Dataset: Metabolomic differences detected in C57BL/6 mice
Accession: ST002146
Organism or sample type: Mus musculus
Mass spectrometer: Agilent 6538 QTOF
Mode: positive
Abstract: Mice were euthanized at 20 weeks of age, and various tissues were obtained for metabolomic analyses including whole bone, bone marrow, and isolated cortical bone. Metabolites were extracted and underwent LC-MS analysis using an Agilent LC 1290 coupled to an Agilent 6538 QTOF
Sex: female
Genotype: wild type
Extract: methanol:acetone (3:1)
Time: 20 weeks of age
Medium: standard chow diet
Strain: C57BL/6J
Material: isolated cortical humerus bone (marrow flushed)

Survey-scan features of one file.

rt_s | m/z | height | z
278 | 267.107 | 1.3e4 | 1
278 | 242.012 | 1.2e4 | -
280 | 392.186 | 2.1e4 | 2
280 | 745.408 | 1.9e4 | -
280 | 384.196 | 1.5e4 | 2
281 | 690.376 | 1.8e4 | 2
281 | 682.394 | 1.5e4 | 2
284 | 776.548 | 6.3e4 | 1
284 | 774.534 | 2.3e4 | 1
284 | 798.527 | 1.6e4 | 1
284 | 139.121 | 1.6e4 | 1
285 | 748.516 | 9.2e4 | 1
285 | 770.503 | 2.3e4 | 1
287 | 132.075 | 6.0e5 | 1
287 | 724.516 | 7.4e4 | 1
287 | 752.547 | 6.2e4 | 1
287 | 923.611 | 2.6e4 | 1
287 | 746.501 | 1.6e4 | 1
287 | 780.575 | 1.2e4 | 1
287 | 789.511 | 1.1e4 | -
288 | 792.543 | 4.0e5 | 1
288 | 814.527 | 9.3e4 | 1
288 | 790.527 | 5.8e4 | -
288 | 750.535 | 3.8e4 | 1
288 | 830.495 | 3.6e4 | 1
288 | 836.509 | 1.5e4 | -
288 | 812.513 | 1.3e4 | 1
288 | 772.512 | 1.1e4 | 1
289 | 768.544 | 1.4e5 | 1
289 | 764.510 | 1.2e5 | 1
289 | 786.494 | 3.1e4 | 1
289 | 796.572 | 2.0e4 | 1
289 | 182.075 | 1.9e4 | 1
289 | 806.507 | 1.6e4 | 1
289 | 203.135 | 1.4e4 | -
289 | 131.046 | 1.2e4 | -
289 | 802.472 | 1.2e4 | 1
291 | 120.078 | 4.5e5 | 1
291 | 136.074 | 1.2e5 | -
291 | 103.053 | 8.3e4 | -
